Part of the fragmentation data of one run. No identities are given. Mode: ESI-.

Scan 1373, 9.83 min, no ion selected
w, <5% at m/z 581.500	648.500.
m, 5-25% at m/z 551.660	554.250	565.368	646.626	647.418.
s, 25-60% at m/z 689.335.
vs, >60% at m/z 550.417	564.414.

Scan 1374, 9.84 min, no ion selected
w, <5% at m/z 551.333.
m, 5-25% at m/z 565.548.
s, 25-60% at m/z 550.416.
vs, >60% at m/z 564.492.

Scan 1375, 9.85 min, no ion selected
w, <5% at m/z 553.587	565.417	578.500	620.833	628.266.
m, 5-25% at m/z 550.516	592.583	593.417	646.614.
vs, >60% at m/z 564.423.

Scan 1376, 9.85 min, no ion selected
w, <5% at m/z 646.833.
m, 5-25% at m/z 552.545	648.704	665.667.
s, 25-60% at m/z 565.431.
vs, >60% at m/z 550.401	564.296.

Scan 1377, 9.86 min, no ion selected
w, <5% at m/z 648.833	657.417.
m, 5-25% at m/z 553.583	566.750	652.833.
s, 25-60% at m/z 551.534	565.432	671.417.
vs, >60% at m/z 550.431	564.485.

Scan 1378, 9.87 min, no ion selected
w, <5% at m/z 511.167	551.251.
m, 5-25% at m/z 592.833	646.581	648.419	653.167	660.500.
s, 25-60% at m/z 565.634.
vs, >60% at m/z 550.490	564.418.

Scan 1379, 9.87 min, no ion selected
w, <5% at m/z 551.417	562.583	647.168	657.500.
m, 5-25% at m/z 561.510	566.751.
s, 25-60% at m/z 550.454	565.488	646.586.
vs, >60% at m/z 564.617.

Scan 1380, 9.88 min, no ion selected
m, 5-25% at m/z 522.083	534.417	551.580	565.259	568.336	646.757	648.684	682.255.
vs, >60% at m/z 550.481	564.352.

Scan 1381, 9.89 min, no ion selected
w, <5% at m/z 545.477	616.833.
m, 5-25% at m/z 548.333	551.447	565.372	646.586.
vs, >60% at m/z 550.378	564.516.

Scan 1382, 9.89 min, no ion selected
w, <5% at m/z 585.333.
m, 5-25% at m/z 551.753	565.384	578.583	621.517	646.834.
s, 25-60% at m/z 550.390.
vs, >60% at m/z 564.407.

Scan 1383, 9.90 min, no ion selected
m, 5-25% at m/z 564.917	565.669	566.610	580.250	653.583.
vs, >60% at m/z 550.416	551.400	564.410.

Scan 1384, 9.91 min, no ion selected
w, <5% at m/z 536.333	538.250	551.467.
m, 5-25% at m/z 566.671	646.622	647.585.
s, 25-60% at m/z 565.465.
vs, >60% at m/z 550.485	564.474.

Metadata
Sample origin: Mus musculus
Instrument: TSQ Altis
This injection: treatment: control diet (OpenStandard Diet); material: cerebrum (brain); sample source: Cerebrum; chromatography: None (Direct infusion)
Study: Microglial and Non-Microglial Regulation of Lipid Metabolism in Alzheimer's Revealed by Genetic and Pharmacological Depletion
